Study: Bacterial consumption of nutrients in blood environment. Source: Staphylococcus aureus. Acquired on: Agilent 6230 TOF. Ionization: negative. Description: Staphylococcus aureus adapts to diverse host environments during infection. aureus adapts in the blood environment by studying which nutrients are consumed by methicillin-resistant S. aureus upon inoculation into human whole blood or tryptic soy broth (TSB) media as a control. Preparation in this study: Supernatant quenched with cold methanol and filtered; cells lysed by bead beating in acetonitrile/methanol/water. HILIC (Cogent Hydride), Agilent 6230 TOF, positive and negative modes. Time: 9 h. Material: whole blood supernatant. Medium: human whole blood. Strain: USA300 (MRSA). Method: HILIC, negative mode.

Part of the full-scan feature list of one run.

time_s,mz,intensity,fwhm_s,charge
774,194.966,9.1e3,16,-
774,1022.613,8.5e3,13,-
774,612.819,6.9e3,12,-
774,396.902,6.7e3,12,-
774,484.861,6.1e3,46,-
775,292.937,2.2e4,35,-
775,334.919,2.2e4,41,-
775,522.846,6.4e3,14,-
776,276.947,1.1e4,12,-
776,111.858,9.3e3,17,-
777,308.933,1.8e4,36,-
777,246.942,7.2e3,14,-
777,424.887,7.0e3,27,-
777,1023.585,6.8e3,7,-
777,275.947,6.8e3,33,-
778,178.962,1.9e4,7,-
778,164.835,1.7e4,19,-
778,258.932,1.3e4,13,-
778,414.884,1.1e4,275,-
778,358.921,1.1e4,34,-
778,286.944,1.1e4,6,-
778,136.999,8.1e3,12,-
778,412.887,8.1e3,41,-
778,338.908,6.3e3,10,-
778,322.923,6.3e3,14,-
779,240.950,3.2e4,14,-
779,340.924,1.6e4,49,-
779,224.944,1.6e4,35,-
779,276.944,1.4e4,21,-
779,318.920,1.3e4,40,-
779,162.962,1.2e4,29,-
779,482.865,7.8e3,15,-
779,430.868,6.1e3,9,-
780,314.925,3.1e4,44,1
780,316.929,2.8e4,38,-
780,376.899,7.4e3,33,-
780,338.974,7.2e3,17,-
780,382.898,7.0e3,54,-
781,250.946,3.1e4,36,-
781,324.927,2.0e4,39,-
781,299.931,8.8e3,22,-
781,360.913,8.1e3,35,-
781,376.906,7.5e3,27,-
781,560.826,6.4e3,23,-
781,518.834,6.1e3,16,-
782,342.928,1.1e4,19,-
782,362.916,8.6e3,17,-
783,326.921,1.2e4,21,-
783,252.944,7.3e3,11,-
783,500.844,6.2e3,7,-
784,410.893,9.1e3,31,-
784,502.851,7.1e3,62,-
784,474.860,6.6e3,115,-
784,402.898,6.5e3,7,-
785,300.923,2.5e4,48,-
785,90.134,1.4e4,12,-
785,110.988,8.3e3,8,-
785,398.893,7.0e3,44,-
785,216.017,6.8e3,15,-
786,394.897,8.9e3,29,-
786,362.910,7.6e3,8,-
787,236.961,6.3e3,9,-
788,144.923,2.2e4,77,-
788,262.933,6.3e3,12,-
788,460.872,6.1e3,14,-
789,374.908,8.3e3,65,-
789,175.967,7.8e3,18,-
789,358.916,7.2e3,6,-
790,90.125,1.5e4,7,-
792,220.957,1.0e4,15,-
794,206.962,9.2e3,11,-
794,362.915,8.0e3,4,-
795,302.918,9.6e3,22,-
796,212.963,2.2e4,152,-
797,232.936,1.4e4,10,-
797,326.917,8.9e3,13,-
797,216.021,7.7e3,46,-
798,176.956,1.4e4,80,-
798,416.899,6.8e3,39,-
798,434.872,6.1e3,12,-
799,1037.997,8.5e3,27,-
799,252.945,6.8e3,11,-
800,136.865,7.4e3,51,-
801,283.005,1.8e4,141,-
801,211.969,1.2e4,89,-
801,394.894,8.6e3,98,-
801,292.934,7.8e3,36,-
802,482.865,7.5e3,50,-
802,462.873,6.2e3,9,-
802,446.886,6.1e3,32,-
802,281.941,6.0e3,9,-
804,175.970,8.4e3,20,-
804,388.890,7.2e3,7,-
804,258.927,6.4e3,12,-
805,196.951,8.8e3,51,-
805,262.926,7.2e3,17,-
805,376.902,6.4e3,132,-
806,111.864,1.4e4,11,-
807,240.947,9.5e3,4,-
807,326.914,6.7e3,27,-
807,234.914,6.2e3,25,-
808,410.894,7.0e3,12,-
809,194.960,1.9e4,18,-
809,220.958,1.1e4,96,-
809,213.017,8.4e3,12,-
809,224.940,6.5e3,11,-
809,266.979,6.3e3,9,-
810,250.956,1.2e4,56,-
810,266.937,1.0e4,9,-
810,281.005,8.5e3,12,-
810,235.036,6.6e3,8,-
811,111.860,1.3e4,14,-
811,388.884,7.1e3,14,-
811,94.012,6.1e3,55,-
812,209.972,1.9e4,161,-
812,196.948,1.0e4,37,-
812,206.964,7.0e3,15,-
813,1065.927,6.3e3,113,-
815,135.971,8.8e3,150,-
815,127.987,6.8e3,68,-
815,143.983,6.3e3,37,-
816,362.914,8.1e3,33,-
817,368.895,8.2e3,31,-
818,284.938,1.0e4,12,-
818,266.937,9.8e3,33,-
819,240.946,7.3e3,13,-
819,514.872,6.1e3,23,-
820,388.889,6.9e3,10,-
820,175.968,6.7e3,27,-
822,430.861,6.0e3,18,-
823,1037.992,8.5e3,11,-
824,194.959,2.0e4,18,-
824,294.948,6.4e3,20,-
826,157.976,1.2e4,136,-
826,368.899,7.1e3,16,-
828,186.971,8.1e3,24,-
829,308.931,7.3e3,4,-
830,388.882,7.2e3,8,-
831,334.925,1.2e4,41,-
831,398.898,6.5e3,28,-
831,203.965,6.4e3,45,-
833,1021.634,1.2e4,10,-
834,222.947,8.6e3,9,-
834,308.924,6.7e3,9,-
834,514.861,6.0e3,18,-
835,306.929,9.9e3,49,-
835,284.931,8.2e3,47,-
835,262.923,7.2e3,36,-
836,656.869,7.3e3,7,-
836,540.825,6.1e3,70,-
837,157.008,1.6e4,171,-
837,1037.988,9.3e3,4,-
837,178.843,6.8e3,99,-
838,508.858,6.0e3,8,-
839,192.970,2.0e4,113,-
841,514.872,6.6e3,6,-
842,255.958,1.0e4,64,-
842,137.004,9.9e3,61,-
842,186.971,8.3e3,24,-
843,217.018,7.3e3,65,-
844,364.922,7.4e3,11,-
844,308.928,7.2e3,11,-
845,222.948,8.8e3,10,-
845,374.905,8.1e3,122,-
845,416.897,6.5e3,25,-
845,175.971,6.2e3,8,-
846,232.926,1.6e4,40,-
846,94.011,6.6e3,74,-
847,111.863,1.4e4,22,-
847,350.925,6.0e3,7,-
848,196.950,1.0e4,17,-
848,1038.008,8.8e3,20,-
850,171.064,7.5e3,132,-
851,656.880,9.2e3,34,-
851,560.820,6.0e3,18,-
852,231.953,7.4e3,12,-
852,446.890,6.8e3,26,-
853,436.874,7.0e3,88,-
854,262.922,6.6e3,28,-
854,175.965,6.3e3,12,-
854,294.889,6.3e3,10,-
855,160.974,7.2e3,18,-
856,137.006,9.3e3,7,-
856,524.840,6.3e3,25,-
858,959.992,6.8e3,161,-
859,408.893,9.0e3,149,-
859,231.955,7.0e3,10,-
859,203.965,6.7e3,34,-
859,550.850,6.4e3,30,-
859,424.894,6.4e3,56,-
861,266.936,6.2e3,14,-
862,416.903,6.2e3,7,-
863,250.960,9.2e3,40,-
864,116.927,6.0e3,30,-
865,400.901,7.2e3,47,-
866,232.924,1.7e4,43,-
866,296.935,6.5e3,12,-
866,472.847,6.1e3,15,-
867,194.959,2.0e4,21,-
867,388.886,6.7e3,6,-
869,446.892,7.2e3,13,-
869,217.018,6.1e3,8,-
871,222.949,8.3e3,26,-
871,160.971,8.1e3,7,-
874,364.919,6.9e3,14,-
874,175.969,6.7e3,26,-
876,274.950,9.1e3,12,-
876,368.894,8.7e3,51,-
876,258.925,7.4e3,25,-
876,308.925,6.6e3,18,-
876,296.941,6.6e3,11,-
876,131.956,6.0e3,6,-
877,656.873,8.1e3,9,-
877,410.888,6.0e3,7,-
878,232.922,1.7e4,18,-
878,294.948,7.2e3,37,-
878,544.834,6.8e3,57,-
879,466.867,6.1e3,9,-
881,194.961,2.1e4,15,-
881,398.898,6.0e3,44,-
882,290.937,9.4e3,71,-
883,262.923,6.2e3,16,-
884,281.006,7.6e3,36,-
885,234.913,7.9e3,64,-
886,462.868,6.1e3,15,-
887,120.038,1.6e4,182,-
887,362.910,7.0e3,7,-
888,198.964,1.1e4,562,-
888,1037.991,1.0e4,6,-
890,656.881,9.8e3,182,-
890,296.944,7.2e3,9,-
891,175.965,7.3e3,17,-
891,388.888,7.0e3,8,-
892,1021.639,1.3e4,10,-
892,340.923,7.5e3,24,-
892,302.914,6.7e3,15,-
892,324.921,6.0e3,13,-
893,194.958,1.9e4,10,-
893,211.968,8.9e3,36,-
893,216.020,7.6e3,109,-
896,232.921,1.9e4,7,-
896,196.949,9.0e3,44,-
897,129.975,2.2e4,152,-
897,446.894,6.9e3,16,-
897,350.925,6.0e3,49,-
897,284.929,5.9e3,13,-
898,222.951,6.6e3,9,-
900,90.134,1.6e4,5,-
900,156.963,7.4e3,118,-
900,430.865,6.8e3,79,-
900,400.903,6.8e3,6,-
901,250.958,7.6e3,7,-
901,498.840,6.6e3,33,-
901,89.023,6.6e3,160,-
902,150.946,6.0e3,109,-
903,508.860,6.7e3,11,-
903,178.842,6.2e3,51,-
904,137.005,8.8e3,46,-
904,550.852,6.5e3,26,-
904,190.933,6.0e3,25,-
905,284.933,6.2e3,10,-
908,235.033,7.7e3,136,-
909,326.908,7.3e3,102,-
910,240.940,6.3e3,12,-
912,316.938,1.3e4,50,-
912,362.909,7.7e3,13,-
913,232.920,2.0e4,13,-
915,346.899,6.1e3,26,-
916,370.896,7.1e3,137,-
917,90.134,1.6e4,9,-
917,1022.582,9.3e3,17,-
917,340.919,6.2e3,6,-
918,194.959,1.8e4,9,-
918,250.958,6.7e3,10,-
918,116.927,6.1e3,33,-
920,542.829,6.0e3,21,-
921,294.890,6.9e3,38,-
921,466.880,6.1e3,9,-
923,508.865,7.1e3,22,-
924,314.926,1.2e4,10,-
925,281.010,7.4e3,6,-
925,1023.569,7.2e3,10,-
925,284.928,6.5e3,14,-
926,90.131,1.7e4,7,-
926,322.914,6.2e3,6,-
926,193.939,6.1e3,13,-
928,111.860,1.3e4,13,-
928,514.875,6.9e3,14,-
929,436.876,6.3e3,17,-
931,446.894,6.7e3,18,-
932,128.968,1.5e4,71,-
932,1021.618,1.3e4,12,-
932,98.969,8.1e3,11,-
932,281.005,6.7e3,10,-
932,75.980,6.3e3,33,-
932,240.938,6.2e3,18,-
933,334.926,1.1e4,8,-
933,466.872,6.3e3,10,-
933,524.837,6.1e3,55,-
934,234.913,7.3e3,36,-
934,262.923,6.8e3,32,-
936,394.894,8.0e3,39,-
936,502.850,6.5e3,60,-
937,196.952,8.1e3,26,-
937,476.855,6.7e3,49,-
937,424.898,6.3e3,8,-
937,426.897,6.2e3,12,-
938,334.921,1.1e4,5,-
938,446.885,6.9e3,19,-
939,410.900,9.4e3,11,-
939,508.864,7.1e3,14,-
939,474.865,6.8e3,56,-
939,434.870,6.3e3,36,-
940,356.915,1.2e4,199,-
940,175.964,8.4e3,38,-
940,492.848,6.3e3,7,-
941,160.974,1.0e4,93,-
941,394.901,8.9e3,8,-
941,482.866,7.9e3,122,-
941,190.930,7.4e3,33,-
941,528.850,6.1e3,19,-
942,231.955,8.7e3,92,-
942,258.921,8.3e3,51,-
942,400.903,7.5e3,35,-
942,398.902,7.5e3,22,-
942,550.847,6.0e3,17,-
943,442.895,7.2e3,6,-
943,340.918,6.8e3,39,-
943,400.895,6.1e3,12,-
944,90.125,1.5e4,20,-
945,289.945,6.8e3,10,-
946,294.946,7.8e3,23,-
946,240.935,7.0e3,16,-
946,532.827,6.2e3,12,-
947,190.931,7.7e3,19,-
948,438.872,7.4e3,20,-
948,322.918,6.7e3,10,-
948,407.899,6.6e3,35,-
950,366.919,1.3e4,10,-
950,274.945,9.6e3,4,-
950,388.885,9.4e3,242,-
950,186.968,9.1e3,6,-
950,374.905,8.3e3,29,-
952,394.909,1.2e4,12,-
952,216.938,1.2e4,150,-
952,306.927,1.1e4,113,-
952,452.867,6.4e3,7,-
952,460.870,6.3e3,41,-
953,236.944,6.6e3,15,-
953,312.912,6.0e3,12,-
954,290.937,1.0e4,22,-
955,128.971,1.4e4,23,-
956,374.908,8.3e3,8,-
956,446.876,6.1e3,9,-
957,281.005,9.4e3,7,-
957,362.933,8.2e3,21,-
957,222.944,6.2e3,27,-
958,209.960,1.6e4,8,-
958,262.927,9.3e3,52,-
959,456.859,6.3e3,60,-
959,550.852,6.1e3,10,-
960,460.865,7.0e3,47,-
961,211.955,9.0e3,15,-
962,432.869,7.0e3,63,-
962,500.851,6.8e3,61,-
962,484.870,6.7e3,25,-
963,98.967,1.1e4,175,-
963,411.912,8.9e3,17,-
963,284.944,6.6e3,12,-
963,582.833,6.2e3,25,-
964,1021.629,1.2e4,12,-
964,196.955,1.0e4,27,-
964,440.878,8.6e3,10,-
964,175.966,7.6e3,12,-
964,312.907,7.5e3,17,-
965,322.920,8.9e3,46,-
965,352.915,6.9e3,9,-
965,436.872,6.5e3,22,-
965,532.832,6.2e3,28,-
966,362.881,1.3e4,28,-
966,196.950,1.1e4,26,-
966,289.942,8.8e3,67,-
966,376.906,8.5e3,26,-
966,422.862,6.7e3,22,-
966,326.906,6.6e3,24,-
966,276.923,6.1e3,21,-
968,452.861,6.3e3,20,-
968,434.867,6.2e3,62,-
969,538.820,6.2e3,13,-
970,234.918,9.1e3,36,-
971,116.927,6.1e3,38,-
972,281.005,1.1e4,11,-
972,532.824,6.2e3,13,-
973,274.948,1.3e4,60,-
973,240.933,1.1e4,26,-
973,472.888,9.3e3,18,-
973,374.906,8.2e3,51,-
973,436.876,6.8e3,12,-
974,331.920,9.0e3,202,-
974,550.857,8.2e3,15,-
